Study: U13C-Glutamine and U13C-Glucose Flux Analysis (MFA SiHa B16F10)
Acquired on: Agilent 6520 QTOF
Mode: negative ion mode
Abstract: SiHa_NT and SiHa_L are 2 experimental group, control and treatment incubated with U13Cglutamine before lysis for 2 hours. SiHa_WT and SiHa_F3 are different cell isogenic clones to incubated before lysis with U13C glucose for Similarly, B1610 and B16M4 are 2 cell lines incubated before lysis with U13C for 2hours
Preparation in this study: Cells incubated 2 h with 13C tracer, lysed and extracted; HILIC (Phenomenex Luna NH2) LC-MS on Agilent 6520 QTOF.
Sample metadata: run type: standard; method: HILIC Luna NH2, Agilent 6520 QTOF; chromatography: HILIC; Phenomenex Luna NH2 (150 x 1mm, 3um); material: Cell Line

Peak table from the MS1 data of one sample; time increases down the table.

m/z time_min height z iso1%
286.051 29.96 1.2e3 - -
360.937 29.96 1.1e3 - -
520.849 29.96 1.0e3 - -
220.068 29.96 1.0e3 - -
465.171 29.98 1.4e3 - -
312.905 29.98 1.4e3 - -
225.076 29.99 9.8e2 - -
291.102 30.01 1.9e3 - -
416.875 30.01 1.1e3 - -
227.203 30.03 9.7e2 - -
267.149 30.04 1.2e3 - -
983.003 30.06 1.6e3 - -
297.030 30.08 1.8e3 - -
667.515 30.08 1.6e3 1 56
841.477 30.08 1.1e3 1 50
290.066 30.09 1.5e3 - -
202.056 30.11 1.4e3 - -
444.968 30.11 1.3e3 - -
415.880 30.11 1.2e3 - -
261.129 30.11 1.2e3 - -
263.104 30.13 1.6e3 - -
409.241 30.18 2.2e3 - -
795.314 30.18 1.4e3 - -
345.013 30.19 1.4e3 - -
361.189 30.19 1.4e3 - -
350.861 30.19 1.0e3 - -
249.035 30.21 2.1e3 - -
277.120 30.21 1.8e3 - -
290.062 30.21 1.5e3 - -
339.896 30.21 1.3e3 - -
377.189 30.21 1.1e3 - -
794.312 30.23 2.3e3 - -
465.150 30.23 1.8e3 - -
512.948 30.23 9.8e2 - -
829.287 30.23 9.8e2 - -
318.147 30.26 1.9e3 - -
325.032 30.26 1.7e3 - -
120.037 30.26 1.1e3 - -
267.149 30.26 9.6e2 - -
210.933 30.28 2.0e3 - -
276.103 30.28 1.1e3 - -
273.883 30.29 1.4e3 - -
310.987 30.29 1.2e3 - -
525.339 30.29 9.7e2 - -
413.869 30.29 9.7e2 - -
233.047 30.33 1.6e3 - -
288.913 30.33 9.6e2 - -
249.034 30.34 1.7e3 - -
460.971 30.36 1.2e3 - -
358.995 30.38 1.2e3 - -
520.847 30.39 1.1e3 - -
262.075 30.39 9.6e2 - -
143.108 30.41 9.6e2 - -
249.038 30.43 1.9e3 - -
225.079 30.44 1.2e3 - -
284.269 30.44 1.0e3 - -
209.070 30.46 1.9e3 - -
681.531 30.46 1.7e3 1 50
375.003 30.46 1.0e3 - -
270.942 30.48 1.2e3 - -
319.143 30.51 1.1e3 - -
353.135 30.51 1.1e3 - -
220.066 30.53 1.1e3 - -
234.080 30.53 1.0e3 - -
294.891 30.54 1.4e3 - -
439.878 30.56 1.7e3 - -
350.860 30.56 1.1e3 - -
432.258 30.58 1.3e3 - -
212.077 30.58 1.1e3 - -
286.101 30.61 1.0e3 - -
233.050 30.63 1.4e3 - -
288.912 30.63 1.2e3 - -
494.951 30.63 1.1e3 - -
286.049 30.63 9.7e2 - -
120.036 30.64 1.1e3 - -
460.974 30.64 1.0e3 - -
353.140 30.66 1.1e3 - -
291.098 30.69 1.7e3 - -
210.931 30.69 1.6e3 - -
330.997 30.69 1.5e3 - -
272.104 30.71 1.6e3 - -
157.124 30.71 1.4e3 - -
235.182 30.71 1.4e3 - -
273.885 30.74 1.2e3 - -
276.104 30.74 1.2e3 - -
233.046 30.78 1.2e3 - -
286.051 30.78 9.6e2 - -
327.028 30.79 1.2e3 - -
261.058 30.79 1.1e3 - -
361.193 30.81 1.0e3 - -
339.896 30.81 9.9e2 - -
407.160 30.81 9.8e2 - -
225.081 30.83 1.1e3 - -
263.104 30.84 1.4e3 - -
199.172 30.84 1.0e3 - -
465.162 30.86 1.5e3 - -
345.014 30.86 1.4e3 - -
325.031 30.88 1.8e3 - -
260.919 30.91 1.0e3 - -
265.004 30.94 1.3e3 - -
273.882 30.94 9.9e2 - -
192.073 30.98 1.7e3 - -
233.923 30.99 1.4e3 - -
120.036 31.01 1.3e3 - -
220.066 31.01 1.2e3 - -
353.138 31.01 1.2e3 - -
443.128 31.01 9.7e2 - -
968.003 31.01 9.5e2 - -
262.077 31.03 1.1e3 - -
444.963 31.03 1.0e3 - -
297.033 31.04 1.8e3 - -
210.935 31.06 1.5e3 - -
259.925 31.06 1.1e3 - -
261.061 31.06 1.1e3 - -
276.100 31.09 1.1e3 - -
116.961 31.11 1.4e3 - -
235.182 31.13 1.1e3 - -
696.551 31.13 1.0e3 - -
277.122 31.14 1.4e3 - -
260.920 31.14 1.1e3 - -
157.122 31.14 9.8e2 - -
195.033 31.18 2.0e3 - -
345.013 31.19 1.6e3 1 25
332.273 31.21 2.0e3 - -
318.150 31.21 1.8e3 - -
173.076 31.21 1.1e3 - -
264.006 31.23 1.9e3 - -
202.055 31.23 1.5e3 - -
443.130 31.23 1.0e3 - -
441.133 31.24 2.0e3 - -
325.029 31.24 2.0e3 1 27
534.809 31.24 1.4e3 - -
196.994 31.24 1.3e3 - -
349.076 31.26 1.2e3 - -
358.995 31.26 1.1e3 - -
194.057 31.26 1.0e3 - -
695.546 31.29 2.0e3 - -
261.057 31.29 1.3e3 - -
120.037 31.31 1.4e3 - -
310.991 31.31 1.2e3 - -
358.991 31.34 1.1e3 - -
353.132 31.34 1.0e3 - -
393.290 31.34 1.0e3 - -
265.003 31.36 1.3e3 - -
261.127 31.36 1.1e3 - -
463.323 31.38 1.4e3 - -
290.059 31.38 1.3e3 - -
312.906 31.38 1.2e3 - -
286.104 31.38 1.1e3 - -
212.079 31.38 1.0e3 - -
263.103 31.39 1.5e3 - -
173.077 31.39 1.1e3 - -
311.902 31.39 1.0e3 - -
390.965 31.39 9.7e2 - -
235.180 31.39 9.6e2 - -
249.037 31.41 1.8e3 - -
375.006 31.41 9.9e2 - -
260.919 31.43 1.1e3 - -
233.047 31.44 1.6e3 - -
349.079 31.44 1.0e3 - -
233.925 31.46 1.4e3 - -
355.999 31.49 1.7e3 - -
196.998 31.49 1.6e3 - -
273.883 31.49 1.3e3 - -
261.060 31.49 1.0e3 - -
290.063 31.53 1.5e3 - -
225.080 31.53 1.0e3 - -
361.189 31.54 1.2e3 - -
463.326 31.56 1.2e3 - -
357.994 31.58 1.4e3 - -
233.050 31.58 1.3e3 - -
234.921 31.58 1.3e3 - -
277.121 31.63 1.5e3 1 26
259.922 31.63 1.4e3 - -
412.825 31.63 1.2e3 - -
709.562 31.64 1.3e3 1 44
286.102 31.66 1.3e3 - -
255.232 31.68 2.4e3 - -
257.926 31.68 1.6e3 - -
325.031 31.74 1.8e3 - -
460.969 31.74 1.2e3 - -
330.994 31.76 1.5e3 - -
517.852 31.76 9.7e2 - -
196.994 31.79 1.4e3 - -
290.059 31.79 1.4e3 - -
276.100 31.79 1.4e3 - -
361.186 31.79 1.1e3 - -
272.103 31.81 1.6e3 - -
353.138 31.81 1.3e3 - -
261.058 31.83 1.2e3 - -
220.065 31.91 1.3e3 - -
410.246 31.91 9.5e2 - -
465.147 31.93 1.5e3 - -
235.181 31.96 1.3e3 - -
349.078 31.98 1.0e3 - -
345.081 31.98 9.7e2 - -
519.848 31.98 9.5e2 - -
380.906 31.99 2.0e3 - -
233.925 31.99 1.3e3 - -
116.960 31.99 1.3e3 - -
310.991 32.01 1.1e3 - -
448.254 32.01 9.8e2 - -
225.078 32.01 9.6e2 - -
261.059 32.04 1.2e3 - -
325.029 32.06 2.3e3 - -
265.003 32.06 9.6e2 - -
196.996 32.09 1.2e3 - -
266.151 32.09 9.6e2 - -
233.048 32.11 1.7e3 - -
465.156 32.13 1.6e3 - -
357.996 32.13 1.5e3 - -
210.933 32.16 1.8e3 - -
286.102 32.21 1.6e3 - -
290.060 32.21 1.2e3 - -
273.885 32.23 1.3e3 - -
261.057 32.28 1.6e3 - -
259.923 32.28 1.3e3 - -
171.141 32.28 9.7e2 - -
263.104 32.29 1.2e3 - -
389.018 32.31 1.1e3 - -
276.100 32.33 1.2e3 - -
441.871 32.33 1.0e3 - -
460.973 32.39 1.1e3 - -
194.056 32.39 1.0e3 - -
432.261 32.41 1.1e3 - -
460.967 32.41 1.0e3 - -
465.147 32.44 1.4e3 - -
257.928 32.46 1.4e3 - -
265.005 32.46 9.5e2 - -
195.035 32.51 1.9e3 - -
286.106 32.53 1.2e3 - -
202.055 32.54 1.5e3 - -
233.925 32.56 1.5e3 - -
375.006 32.56 9.5e2 - -
312.906 32.58 1.3e3 - -
723.577 32.58 1.0e3 - -
361.188 32.59 1.2e3 - -
351.096 32.59 1.1e3 - -
705.992 32.61 2.2e3 - -
186.974 32.61 1.9e3 - -
210.931 32.61 1.5e3 - -
264.008 32.61 1.4e3 - -
310.994 32.61 1.1e3 - -
233.046 32.63 1.5e3 - -
377.186 32.63 1.0e3 - -
390.970 32.63 9.6e2 - -
274.054 32.64 1.1e3 - -
261.060 32.64 1.1e3 - -
273.096 32.64 1.0e3 - -
448.987 32.68 1.6e3 1 38
259.923 32.68 1.0e3 - -
958.976 32.68 9.6e2 - -
414.875 32.71 1.3e3 - -
318.889 32.73 1.5e3 - -
277.120 32.73 1.3e3 - -
294.890 32.73 1.3e3 - -
196.995 32.78 1.6e3 - -
443.131 32.78 1.4e3 1 37
332.270 32.79 1.9e3 - -
272.103 32.79 1.6e3 - -
263.102 32.79 1.3e3 - -
409.240 32.81 1.7e3 - -
294.893 32.81 9.7e2 - -
272.100 32.83 1.9e3 - -
249.037 32.84 2.2e3 - -
465.158 32.84 1.6e3 - -
330.995 32.84 1.5e3 - -
349.079 32.84 1.0e3 - -
265.006 32.84 9.9e2 - -
294.890 32.86 1.2e3 - -
353.134 32.86 1.2e3 - -
225.079 32.86 1.1e3 - -
1041.040 32.88 1.4e3 - -
234.923 32.88 1.3e3 - -
120.037 32.89 1.3e3 - -
460.972 32.89 1.2e3 - -
234.078 32.89 9.7e2 - -
195.034 32.91 1.7e3 - -
186.974 32.93 1.6e3 - -
345.013 32.94 1.2e3 - -
538.947 32.94 1.1e3 - -
249.035 32.98 2.2e3 - -
380.973 32.98 9.5e2 - -
290.062 32.99 1.6e3 - -
274.880 33.01 2.0e3 - -
273.883 33.01 1.2e3 - -
318.149 33.03 1.6e3 - -
274.052 33.03 1.1e3 - -
259.920 33.04 1.3e3 - -
345.016 33.06 1.3e3 - -
261.057 33.08 1.3e3 - -
379.910 33.08 9.6e2 - -
325.030 33.11 2.1e3 1 31
286.912 33.11 1.6e3 - -
261.127 33.11 1.1e3 - -
159.893 33.11 9.5e2 - -
220.065 33.13 1.4e3 - -
210.932 33.14 1.8e3 - -
264.011 33.14 1.4e3 - -
233.047 33.16 1.6e3 - -
330.993 33.16 1.3e3 - -
310.990 33.16 1.3e3 - -
235.181 33.16 1.1e3 - -
260.920 33.16 9.7e2 - -
235.183 33.18 1.0e3 - -
274.883 33.19 1.9e3 - -
345.012 33.19 1.1e3 - -
460.968 33.19 1.1e3 - -
273.886 33.21 1.1e3 - -
248.047 33.21 1.0e3 - -
272.101 33.24 1.6e3 - -
157.123 33.26 1.6e3 - -
465.155 33.26 1.5e3 - -
318.888 33.26 1.2e3 - -
266.149 33.26 1.1e3 - -
234.923 33.26 1.1e3 - -
210.932 33.28 1.8e3 - -
259.923 33.28 1.2e3 - -
286.049 33.31 1.0e3 - -
234.079 33.31 9.7e2 - -
273.882 33.33 1.2e3 - -
116.961 33.34 1.3e3 - -
212.078 33.34 1.1e3 - -
465.163 33.36 1.5e3 - -
349.075 33.38 1.0e3 - -
277.122 33.39 1.3e3 - -
327.032 33.41 1.1e3 - -
319.144 33.41 9.6e2 - -
310.987 33.44 1.4e3 - -
264.008 33.44 1.4e3 - -
259.921 33.44 1.0e3 - -
345.014 33.49 1.1e3 - -
442.137 33.49 1.1e3 - -
441.873 33.49 9.9e2 - -
465.158 33.51 1.4e3 - -
737.594 33.51 1.1e3 - -
367.243 33.53 1.4e3 - -
143.110 33.53 9.7e2 - -
349.079 33.54 1.0e3 - -
225.081 33.56 1.3e3 - -
325.029 33.58 2.2e3 - -
274.881 33.59 2.0e3 - -
263.100 33.61 1.1e3 - -
310.900 33.64 2.0e3 - -
409.234 33.64 1.3e3 - -
310.992 33.64 1.3e3 - -
233.925 33.64 1.2e3 - -
361.189 33.64 1.2e3 - -
737.592 33.68 1.2e3 - -
409.241 33.69 1.5e3 - -
277.118 33.69 1.2e3 - -
234.920 33.71 1.3e3 - -
370.869 33.71 1.2e3 - -
460.972 33.74 1.3e3 1 37
233.048 33.76 1.3e3 - -
327.026 33.76 1.0e3 - -
261.125 33.79 1.0e3 - -
261.058 33.81 1.1e3 - -
225.079 33.84 9.7e2 - -
266.149 33.86 1.0e3 - -
260.922 33.86 1.0e3 - -
220.065 33.89 1.4e3 - -
210.934 33.93 1.3e3 - -
393.289 33.93 1.0e3 - -
171.138 33.96 1.1e3 - -
443.129 33.99 1.4e3 - -
116.958 33.99 1.1e3 - -
310.993 34.06 1.2e3 - -
249.036 34.08 2.3e3 - -
263.104 34.09 1.1e3 - -
266.149 34.09 1.0e3 - -
325.025 34.11 2.0e3 - -
261.056 34.11 1.2e3 - -
345.011 34.11 1.1e3 1 30
209.067 34.13 1.5e3 - -
272.103 34.14 1.7e3 - -
377.186 34.14 1.1e3 - -
210.932 34.16 1.7e3 - -
318.150 34.16 1.6e3 - -
192.071 34.18 1.2e3 - -
276.096 34.23 9.8e2 - -
198.956 34.23 9.7e2 - -
310.990 34.26 1.4e3 - -
261.060 34.28 1.4e3 - -
330.989 34.28 9.8e2 - -
212.078 34.28 9.5e2 - -
249.036 34.33 2.3e3 - -
260.919 34.34 9.7e2 - -
465.164 34.36 1.5e3 - -
234.079 34.36 9.7e2 - -
325.028 34.41 2.0e3 - -
460.973 34.41 1.0e3 - -
116.960 34.46 1.4e3 - -
353.140 34.46 1.3e3 - -
290.064 34.46 1.1e3 - -
361.184 34.46 9.7e2 - -
286.102 34.49 1.3e3 - -
202.053 34.49 1.3e3 - -
277.122 34.49 1.2e3 - -
277.119 34.53 1.3e3 - -
